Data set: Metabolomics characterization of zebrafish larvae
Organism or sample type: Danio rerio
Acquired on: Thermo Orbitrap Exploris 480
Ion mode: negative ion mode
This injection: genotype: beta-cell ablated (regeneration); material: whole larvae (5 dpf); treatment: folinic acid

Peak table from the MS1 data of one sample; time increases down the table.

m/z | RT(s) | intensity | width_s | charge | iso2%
215.056 | 373 | 1.5e5 | 3 | - | -
314.057 | 373 | 1.5e5 | 4 | - | -
276.091 | 373 | 1.4e5 | 3 | - | -
185.082 | 373 | 1.3e5 | 7 | - | -
627.374 | 373 | 1.3e5 | 3 | - | -
244.998 | 373 | 1.2e5 | 3 | - | -
414.076 | 373 | 1.1e5 | 4 | - | -
266.070 | 373 | 1.0e5 | 3 | - | -
302.996 | 373 | 9.9e4 | 3 | - | -
453.176 | 373 | 9.6e4 | 3 | - | -
436.146 | 373 | 9.2e4 | 3 | - | -
159.066 | 373 | 9.1e4 | 5 | - | -
92.048 | 373 | 8.9e4 | 4 | - | -
287.144 | 373 | 8.6e4 | 5 | - | -
625.359 | 373 | 8.0e4 | 5 | - | -
445.136 | 373 | 7.6e4 | 4 | - | -
225.120 | 373 | 7.1e4 | 3 | - | -
415.216 | 373 | 7.1e4 | 3 | - | -
351.123 | 373 | 6.9e4 | 3 | - | -
319.101 | 373 | 6.7e4 | 5 | - | -
550.116 | 373 | 6.5e4 | 3 | - | -
799.559 | 373 | 6.2e4 | 31 | - | -
693.186 | 374 | 7.1e5 | 3 | 1 | -
85.004 | 374 | 6.8e5 | 6 | - | -
403.162 | 374 | 4.6e5 | 4 | 1 | -
287.125 | 374 | 4.4e5 | 4 | - | -
152.996 | 374 | 3.9e5 | 5 | - | -
116.035 | 374 | 3.6e5 | 5 | - | -
446.014 | 374 | 3.6e5 | 4 | - | -
282.084 | 374 | 3.5e5 | 4 | - | -
154.044 | 374 | 3.2e5 | 4 | - | -
169.081 | 374 | 2.8e5 | 4 | - | -
328.045 | 374 | 2.8e5 | 5 | - | -
278.071 | 374 | 2.8e5 | 6 | - | -
216.999 | 374 | 2.8e5 | 5 | - | -
198.034 | 374 | 2.7e5 | 5 | - | -
147.030 | 374 | 2.3e5 | 5 | - | -
202.074 | 374 | 2.1e5 | 3 | - | -
342.060 | 374 | 2.0e5 | 5 | - | -
187.073 | 374 | 1.9e5 | 3 | - | -
156.006 | 374 | 1.8e5 | 5 | - | -
77.016 | 374 | 1.4e5 | 5 | - | -
401.142 | 374 | 1.2e5 | 3 | - | -
301.057 | 374 | 1.2e5 | 3 | - | -
231.099 | 374 | 1.2e5 | 3 | - | -
305.018 | 374 | 1.1e5 | 4 | - | -
196.028 | 374 | 1.1e5 | 5 | - | -
288.098 | 374 | 9.7e4 | 4 | - | -
217.072 | 374 | 9.4e4 | 3 | - | -
86.523 | 374 | 9.2e4 | 3 | - | -
628.331 | 374 | 8.9e4 | 8 | - | -
161.009 | 374 | 8.6e4 | 7 | - | -
258.992 | 374 | 8.5e4 | 4 | - | -
170.991 | 374 | 7.5e4 | 3 | - | -
532.124 | 374 | 7.4e4 | 4 | - | -
248.115 | 374 | 6.9e4 | 5 | - | -
322.060 | 374 | 6.8e4 | 3 | - | -
616.310 | 374 | 6.8e4 | 7 | - | -
96.960 | 374 | 6.0e4 | 8 | - | -
88.004 | 374 | 6.3e5 | 15 | - | -
529.128 | 374 | 5.9e5 | 3 | 1 | -
260.023 | 374 | 5.6e5 | 4 | - | -
168.981 | 374 | 5.4e5 | 4 | - | -
369.178 | 374 | 4.8e5 | 4 | 1 | -
145.014 | 374 | 4.4e5 | 4 | - | -
102.020 | 374 | 3.6e5 | 5 | - | -
75.009 | 374 | 2.9e5 | 5 | - | -
163.061 | 374 | 2.3e5 | 4 | - | -
137.036 | 374 | 2.2e5 | 4 | - | -
538.116 | 374 | 1.9e5 | 4 | - | -
214.029 | 374 | 1.7e5 | 4 | - | -
174.077 | 374 | 1.7e5 | 5 | - | -
209.012 | 374 | 1.6e5 | 5 | - | -
144.006 | 374 | 1.6e5 | 3 | - | -
130.051 | 374 | 1.4e5 | 4 | - | -
455.131 | 374 | 1.4e5 | 4 | - | -
551.111 | 374 | 1.2e5 | 3 | - | -
363.177 | 374 | 1.1e5 | 3 | - | -
144.067 | 374 | 1.1e5 | 4 | - | -
702.259 | 374 | 1.1e5 | 3 | - | -
482.254 | 374 | 9.8e4 | 14 | - | -
289.002 | 374 | 7.8e4 | 3 | - | -
112.015 | 374 | 7.6e4 | 4 | - | -
261.109 | 374 | 7.4e4 | 3 | - | -
140.023 | 374 | 7.4e4 | 3 | - | -
169.014 | 374 | 7.3e4 | 10 | - | -
195.089 | 374 | 6.8e4 | 3 | - | -
311.089 | 374 | 6.6e4 | 3 | - | -
154.062 | 374 | 6.5e4 | 10 | - | -
162.023 | 374 | 6.2e4 | 15 | - | -
317.073 | 375 | 7.1e5 | 5 | - | -
387.053 | 375 | 4.6e5 | 4 | - | -
215.104 | 375 | 4.1e5 | 4 | 1 | -
165.005 | 375 | 4.0e5 | 4 | - | -
365.071 | 375 | 3.1e5 | 4 | - | -
211.001 | 375 | 3.1e5 | 4 | - | -
538.201 | 375 | 3.0e5 | 3 | - | -
96.020 | 375 | 2.8e5 | 4 | - | -
171.030 | 375 | 2.7e5 | 5 | - | -
290.034 | 375 | 2.7e5 | 4 | - | -
216.018 | 375 | 1.9e5 | 4 | - | -
154.966 | 375 | 1.8e5 | 4 | - | -
159.030 | 375 | 1.7e5 | 5 | - | -
316.069 | 375 | 1.6e5 | 4 | - | -
153.086 | 375 | 1.5e5 | 5 | - | -
142.051 | 375 | 1.2e5 | 4 | - | -
176.056 | 375 | 1.0e5 | 5 | - | -
74.025 | 375 | 9.2e4 | 8 | - | -
264.035 | 375 | 9.2e4 | 3 | - | -
199.072 | 375 | 9.1e4 | 4 | - | -
370.120 | 375 | 8.9e4 | 5 | - | -
217.083 | 376 | 4.9e5 | 4 | - | -
300.193 | 376 | 4.1e5 | 3 | - | -
111.009 | 376 | 3.7e5 | 7 | - | -
194.049 | 376 | 3.1e5 | 3 | - | -
179.056 | 376 | 3.1e5 | 5 | - | -
544.128 | 376 | 3.1e5 | 3 | - | -
265.119 | 376 | 2.5e5 | 3 | - | -
178.026 | 376 | 2.3e5 | 6 | - | -
293.081 | 376 | 1.9e5 | 5 | - | -
615.307 | 376 | 1.8e5 | 8 | - | -
163.025 | 376 | 1.7e5 | 8 | - | -
340.224 | 376 | 1.7e5 | 4 | - | -
414.236 | 376 | 1.7e5 | 3 | - | -
446.097 | 376 | 1.6e5 | 3 | - | -
391.139 | 376 | 1.5e5 | 5 | - | -
225.088 | 376 | 1.5e5 | 4 | - | -
134.036 | 376 | 1.4e5 | 7 | - | -
192.052 | 376 | 1.3e5 | 3 | - | -
196.073 | 376 | 1.3e5 | 4 | - | -
588.143 | 376 | 1.3e5 | 4 | - | -
481.246 | 376 | 1.3e5 | 12 | - | -
242.078 | 376 | 1.2e5 | 4 | - | -
340.053 | 376 | 1.1e5 | 3 | - | -
314.209 | 376 | 1.1e5 | 5 | - | -
250.019 | 376 | 1.1e5 | 3 | - | -
171.041 | 376 | 8.8e4 | 4 | - | -
236.060 | 376 | 8.7e4 | 3 | - | -
166.013 | 376 | 8.5e4 | 5 | - | -
374.081 | 376 | 8.4e4 | 14 | - | -
327.072 | 376 | 8.0e4 | 3 | - | -
506.262 | 376 | 7.9e4 | 4 | - | -
223.082 | 376 | 7.9e4 | 3 | - | -
302.212 | 376 | 7.6e4 | 7 | - | -
494.255 | 376 | 7.6e4 | 7 | - | -
157.026 | 376 | 7.1e4 | 3 | - | -
320.099 | 376 | 7.0e4 | 6 | - | -
397.246 | 376 | 6.8e4 | 6 | - | -
180.067 | 376 | 6.6e4 | 12 | - | -
259.013 | 376 | 6.2e5 | 5 | 1 | -
247.112 | 376 | 4.0e5 | 4 | - | -
221.093 | 376 | 3.8e5 | 3 | - | -
85.030 | 376 | 3.8e5 | 10 | - | -
261.029 | 376 | 3.7e5 | 5 | - | -
297.090 | 376 | 2.4e5 | 5 | - | -
189.040 | 376 | 1.1e5 | 7 | - | -
429.092 | 376 | 1.0e5 | 4 | - | -
343.123 | 377 | 3.9e5 | 4 | - | -
279.135 | 377 | 3.6e5 | 4 | - | -
199.038 | 377 | 2.9e5 | 5 | - | -
474.236 | 377 | 1.6e5 | 4 | - | -
266.115 | 377 | 1.4e5 | 5 | - | -
330.203 | 377 | 1.2e5 | 4 | - | -
350.109 | 377 | 1.2e5 | 5 | - | -
255.020 | 377 | 9.5e4 | 4 | - | -
119.025 | 377 | 9.1e4 | 2 | - | -
762.944 | 377 | 7.8e4 | 4 | 2 | -
245.971 | 377 | 7.6e4 | 3 | - | -
371.230 | 377 | 7.0e4 | 5 | - | -
234.124 | 377 | 6.6e4 | 3 | - | -
251.104 | 378 | 3.6e5 | 8 | 1 | -
250.058 | 378 | 2.3e5 | 5 | - | -
317.126 | 378 | 1.6e5 | 4 | - | -
865.579 | 378 | 1.4e5 | 49 | 1 | -
261.125 | 378 | 1.3e5 | 4 | - | -
286.177 | 378 | 1.1e5 | 5 | - | -
108.029 | 378 | 9.1e4 | 8 | - | -
775.952 | 378 | 8.2e4 | 3 | 2 | -
342.119 | 378 | 7.7e4 | 4 | - | -
227.168 | 378 | 7.4e4 | 4 | - | -
215.140 | 378 | 5.8e5 | 4 | - | -
292.130 | 378 | 2.6e5 | 4 | - | -
385.246 | 378 | 2.4e5 | 4 | 1 | -
134.049 | 378 | 2.0e5 | 4 | - | -
257.078 | 378 | 1.6e5 | 3 | - | -
316.188 | 378 | 1.4e5 | 5 | - | -
734.913 | 378 | 1.0e5 | 4 | 2 | -
219.081 | 378 | 8.4e4 | 4 | - | -
304.034 | 378 | 8.1e4 | 9 | - | -
227.961 | 379 | 2.6e5 | 5 | - | -
96.970 | 379 | 2.0e5 | 37 | - | -
177.050 | 379 | 8.5e4 | 5 | - | -
326.209 | 379 | 8.2e4 | 5 | - | -
400.090 | 379 | 6.7e4 | 5 | - | -
279.060 | 379 | 6.5e4 | 3 | - | -
242.034 | 380 | 6.7e5 | 5 | 1 | -
180.053 | 380 | 2.5e5 | 10 | - | -
272.057 | 380 | 1.9e5 | 4 | - | -
728.895 | 380 | 1.9e5 | 5 | 2 | -
210.104 | 380 | 1.5e5 | 3 | - | -
